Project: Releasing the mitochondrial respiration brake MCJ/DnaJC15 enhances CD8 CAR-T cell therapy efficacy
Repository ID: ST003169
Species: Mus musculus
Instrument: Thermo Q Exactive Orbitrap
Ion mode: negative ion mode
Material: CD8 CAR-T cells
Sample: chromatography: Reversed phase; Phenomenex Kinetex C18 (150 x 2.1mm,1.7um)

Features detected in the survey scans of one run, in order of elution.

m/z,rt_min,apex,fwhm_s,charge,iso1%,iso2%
129.056,1.13,2.7e5,4,1,7,-
120.032,1.13,1.4e5,4,-,-,-
131.071,1.13,9.7e4,6,-,-,-
216.928,1.14,1.9e5,25,-,-,-
174.947,1.14,1.2e5,20,-,-,-
164.957,1.14,2.4e5,24,-,-,-
194.947,1.15,3.0e5,9,-,-,-
176.936,1.15,2.4e5,15,-,-,-
98.025,1.15,2.2e5,4,-,-,-
178.051,1.15,1.7e5,3,-,-,-
113.036,1.15,9.0e4,57,-,-,-
80.917,1.15,2.7e5,2,-,-,-
140.012,1.15,2.1e5,9,-,-,-
199.893,1.16,1.4e5,10,-,-,-
196.895,1.16,1.2e5,11,-,-,-
177.968,1.16,5.5e5,1,-,-,-
165.019,1.16,2.5e5,4,-,-,-
163.953,1.16,1.6e5,21,-,-,-
121.030,1.16,1.2e5,10,1,13,-
314.905,1.16,8.5e4,18,-,-,-
86.025,1.17,1.3e5,9,-,-,-
88.988,1.17,6.8e4,23,-,-,-
80.917,1.18,2.8e5,2,-,-,-
120.032,1.18,1.5e5,2,1,7,11
127.040,1.18,3.8e5,1,1,11,-
83.050,1.18,1.6e5,1,1,11,-
111.009,1.18,1.4e5,1,-,-,-
336.887,1.19,6.2e4,25,-,-,-
177.968,1.19,5.0e5,3,1,22,-
83.050,1.19,3.0e5,2,1,6,-
171.066,1.19,1.7e5,3,1,9,-
246.081,1.20,5.4e4,2,-,-,-
74.025,1.20,1.7e5,7,-,-,-
126.965,1.20,3.9e5,19,-,-,-
165.019,1.20,2.6e5,2,-,-,-
78.919,1.21,2.7e5,3,-,-,-
98.025,1.21,1.8e5,2,-,-,-
75.009,1.24,2.3e5,12,-,-,-
95.025,1.24,6.9e4,62,-,-,-
99.020,1.24,6.3e4,60,-,-,-
83.025,1.25,5.3e5,49,-,-,-
98.025,1.25,2.1e5,1,-,-,-
74.025,1.25,1.7e5,2,-,-,-
78.959,1.25,5.8e5,2,-,-,-
164.072,1.25,7.8e4,1,-,-,-
74.025,1.26,1.8e5,3,-,-,-
89.024,1.27,2.1e5,6,-,-,-
120.032,1.27,1.4e5,2,-,-,-
173.082,1.27,7.8e4,4,-,-,-
165.019,1.28,2.7e5,7,-,-,-
97.041,1.28,8.5e4,62,-,-,-
140.012,1.28,1.6e5,5,-,-,-
147.045,1.28,6.3e4,3,-,-,-
232.059,1.29,5.6e4,3,-,-,-
191.020,1.29,5.0e4,27,-,-,-
173.082,1.29,3.3e5,3,1,10,-
172.098,1.30,2.2e5,3,1,9,-
127.001,1.31,5.0e5,18,-,-,-
98.025,1.31,2.2e5,2,-,-,-
75.009,1.31,2.0e5,1,-,-,-
103.004,1.31,7.7e4,36,-,-,-
65.015,1.31,5.7e4,56,-,-,-
80.917,1.33,2.7e5,3,-,-,-
109.041,1.33,8.0e4,17,-,-,-
78.959,1.34,4.9e5,2,-,-,-
72.009,1.36,7.2e4,62,-,-,-
126.965,1.36,3.5e5,3,-,-,-
120.032,1.37,1.5e5,6,-,-,-
165.019,1.38,2.5e5,1,-,-,-
98.025,1.38,2.2e5,26,-,-,-
192.067,1.39,1.3e5,1,-,-,-
307.112,1.40,4.2e5,4,1,16,5
115.051,1.40,1.1e5,26,-,-,-
171.012,1.41,7.3e4,2,-,-,-
89.024,1.42,2.0e5,2,-,-,-
165.019,1.43,2.6e5,4,-,-,-
74.025,1.43,2.3e5,9,-,-,-
426.022,1.43,7.5e4,30,1,15,-
92.025,1.43,5.7e4,57,-,-,-
194.906,1.45,9.0e4,41,-,-,-
127.001,1.46,5.1e5,4,-,-,-
89.024,1.46,1.9e5,2,-,-,-
86.025,1.47,1.2e5,24,-,-,-
89.024,1.48,2.0e5,2,-,-,-
68.014,1.49,1.6e5,4,-,-,-
78.959,1.50,3.2e5,2,-,-,-
165.019,1.51,2.6e5,3,-,-,-
127.001,1.52,5.2e5,2,-,-,-
174.955,1.53,1.5e5,9,-,-,-
75.009,1.54,2.1e5,24,-,-,-
68.014,1.54,1.8e5,6,-,-,-
78.959,1.56,2.7e5,9,-,-,-
78.919,1.56,2.6e5,3,-,-,-
80.917,1.57,2.7e5,8,-,-,-
165.019,1.57,2.3e5,2,-,-,-
89.024,1.57,1.9e5,2,1,6,-
78.919,1.58,2.6e5,3,-,-,-
74.025,1.59,1.7e5,4,-,-,-
120.032,1.59,1.5e5,8,-,-,-
135.043,1.60,5.3e4,59,-,-,-
127.001,1.61,5.4e5,1,-,-,-
187.098,1.61,3.6e5,1,-,-,-
121.030,1.61,1.2e5,6,-,-,-
188.101,1.62,5.1e4,4,-,-,-
127.001,1.63,5.5e5,2,-,-,-
68.014,1.63,1.6e5,2,-,-,-
89.024,1.64,2.0e5,5,1,4,-
260.096,1.66,9.1e4,5,-,-,-
116.973,1.66,6.1e4,14,-,-,-
102.957,1.66,5.0e4,17,-,-,-
234.976,1.68,5.9e5,2,-,-,-
99.006,1.68,6.5e4,27,-,-,-
127.001,1.69,5.6e5,2,-,-,-
116.929,1.70,5.8e5,1,-,-,-
86.025,1.72,1.0e5,9,-,-,-
83.025,1.72,4.5e5,9,-,-,-
111.009,1.72,1.8e5,4,-,-,-
68.014,1.72,1.7e5,6,-,-,-
134.047,1.73,1.6e5,2,-,-,-
306.094,1.73,8.4e4,1,-,-,-
355.073,1.74,3.7e5,1,-,-,-
204.124,1.74,1.5e5,1,-,-,-
327.062,1.74,9.3e4,1,-,-,-
296.066,1.74,8.5e4,1,-,-,-
320.110,1.74,6.4e4,2,-,-,-
137.024,1.74,5.2e4,2,-,-,-
127.001,1.74,5.8e5,3,-,-,-
229.108,1.74,2.8e5,9,1,14,-
351.102,1.74,2.4e5,1,-,-,-
229.135,1.74,1.5e5,1,-,-,-
174.955,1.74,1.5e5,8,-,-,-
373.084,1.74,1.0e5,1,-,-,-
137.036,1.74,6.2e4,4,-,-,-
526.165,1.75,1.8e5,1,1,35,-
196.025,1.75,1.8e5,1,-,-,-
179.035,1.75,1.7e5,1,-,-,-
106.041,1.75,1.3e5,4,-,-,-
215.002,1.75,1.1e5,1,-,-,-
239.092,1.75,1.1e5,3,-,-,-
109.041,1.75,9.7e4,11,-,-,-
237.077,1.75,8.8e4,2,-,-,-
285.098,1.75,6.7e4,3,-,-,-
315.109,1.75,6.4e4,2,-,-,-
187.098,1.75,5.4e5,2,-,-,-
175.098,1.75,1.5e5,1,-,-,-
365.182,1.75,5.1e4,2,-,-,-
297.098,1.75,4.9e4,2,-,-,-
185.028,1.75,3.2e5,1,-,-,-
247.119,1.75,2.4e5,2,-,-,-
143.071,1.75,1.3e5,22,-,-,-
277.129,1.75,1.3e5,2,-,-,-
271.070,1.75,1.1e5,1,-,-,-
283.082,1.75,1.0e5,1,-,-,-
513.155,1.75,1.0e5,1,-,-,-
273.128,1.76,2.9e5,1,-,-,-
145.087,1.76,2.7e5,3,-,-,-
219.124,1.76,2.5e5,2,-,-,-
188.952,1.76,1.6e5,1,-,-,-
171.066,1.76,1.5e5,8,-,-,-
200.020,1.76,1.4e5,1,-,-,-
508.122,1.76,1.3e5,1,-,-,-
190.949,1.76,1.0e5,1,-,-,-
341.124,1.76,6.9e4,3,-,-,-
267.091,1.76,9.4e4,2,-,-,-
311.114,1.76,6.3e4,2,-,-,-
475.182,1.76,5.8e4,2,-,-,-
199.098,1.77,3.8e5,4,-,-,-
182.010,1.77,3.2e5,2,-,-,-
426.966,1.77,2.0e5,1,-,-,-
187.007,1.77,1.2e5,1,-,-,-
311.068,1.77,6.7e4,1,-,-,-
212.020,1.77,4.9e4,1,-,-,-
243.171,1.77,4.8e4,1,-,-,-
371.059,1.77,4.4e5,2,1,21,-
178.067,1.77,4.0e5,2,2,16,-
155.108,1.77,9.7e4,3,-,-,-
375.031,1.77,9.2e4,1,-,-,-
206.033,1.77,7.7e4,1,-,-,-
288.128,1.77,6.4e4,1,-,-,-
171.048,1.77,6.0e4,3,-,-,-
429.177,1.77,5.2e4,4,-,-,-
375.166,1.78,3.0e5,2,1,18,-
401.079,1.78,2.2e5,2,-,-,-
127.040,1.78,2.0e5,14,-,-,-
357.141,1.78,1.4e5,2,-,-,-
296.045,1.78,1.3e5,2,-,-,-
433.017,1.78,1.3e5,1,-,-,-
371.157,1.78,1.1e5,1,-,-,-
415.095,1.78,9.1e4,1,-,-,-
325.129,1.78,8.1e4,3,-,-,-
154.087,1.78,7.7e4,2,-,-,-
418.069,1.78,7.7e4,1,-,-,-
217.144,1.78,5.8e4,2,-,-,-
83.050,1.78,5.5e4,2,-,-,-
185.075,1.78,4.1e5,2,-,-,-
197.155,1.78,2.2e5,1,-,-,-
200.129,1.78,1.5e5,2,-,-,-
74.007,1.78,8.8e4,1,-,-,-
369.155,1.78,7.3e4,5,-,-,-
461.203,1.78,6.4e4,3,-,-,-
